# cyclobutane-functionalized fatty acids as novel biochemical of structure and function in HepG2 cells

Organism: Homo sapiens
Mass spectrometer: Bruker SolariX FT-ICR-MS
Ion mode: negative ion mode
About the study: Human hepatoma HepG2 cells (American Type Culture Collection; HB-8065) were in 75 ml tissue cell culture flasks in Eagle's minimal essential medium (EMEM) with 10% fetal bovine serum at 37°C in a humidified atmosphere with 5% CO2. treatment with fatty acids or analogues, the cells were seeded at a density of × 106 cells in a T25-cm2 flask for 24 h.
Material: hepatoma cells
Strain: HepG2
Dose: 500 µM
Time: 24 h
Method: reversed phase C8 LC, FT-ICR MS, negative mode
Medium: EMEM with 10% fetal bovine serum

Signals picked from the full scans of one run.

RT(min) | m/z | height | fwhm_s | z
29.63 | 1229.997 | 2.1e5 | 23 | 1
29.72 | 1211.953 | 2.2e5 | 15 | 1
30.06 | 806.571 | 1.5e5 | 49 | -
30.17 | 805.559 | 1.5e5 | 75 | -
30.36 | 747.548 | 5.1e5 | 385 | -
30.45 | 826.538 | 1.5e5 | 23 | -
30.82 | 805.559 | 1.6e5 | 59 | -
31.24 | 772.567 | 2.0e5 | 7 | -
31.27 | 751.514 | 1.8e5 | 69 | -
31.38 | 804.557 | 2.5e5 | 152 | -
31.71 | 772.566 | 1.5e5 | 14 | -
31.73 | 748.551 | 2.5e5 | 22 | -
31.75 | 830.569 | 1.7e5 | 64 | -
31.84 | 793.515 | 2.3e5 | 8 | -
31.94 | 829.556 | 1.5e5 | 19 | -
32.41 | 777.529 | 6.8e5 | 854 | -
32.51 | 805.559 | 1.5e5 | 30 | -
33.29 | 830.570 | 1.5e5 | 12 | -
33.39 | 829.557 | 1.5e5 | 50 | -
33.77 | 750.511 | 3.8e5 | 523 | -
33.87 | 459.196 | 1.5e5 | 33 | -
33.92 | 819.529 | 1.5e5 | 22 | -
34.24 | 806.571 | 1.9e5 | 30 | -
34.54 | 671.067 | 1.9e5 | 26 | -
34.97 | 671.067 | 1.5e5 | 14 | -
36.35 | 844.509 | 1.5e5 | 32 | -
37.01 | 806.571 | 1.5e5 | 115 | -
37.36 | 751.514 | 2.4e5 | 20 | -
37.68 | 778.531 | 2.3e5 | 28 | -
37.80 | 981.098 | 1.5e5 | 13 | -
38.63 | 671.067 | 1.7e5 | 29 | -
39.01 | 804.558 | 1.5e5 | 73 | -
39.99 | 806.571 | 1.5e5 | 46 | -
40.05 | 827.083 | 1.6e5 | 56 | -
40.58 | 804.542 | 1.5e5 | 9 | -
40.95 | 1450.914 | 1.5e5 | 10 | -
41.01 | 1398.884 | 1.5e5 | 4 | -
41.05 | 1397.884 | 1.6e5 | 4 | -
41.11 | 1425.903 | 1.5e5 | 32 | -
41.26 | 1450.913 | 1.9e5 | 27 | -
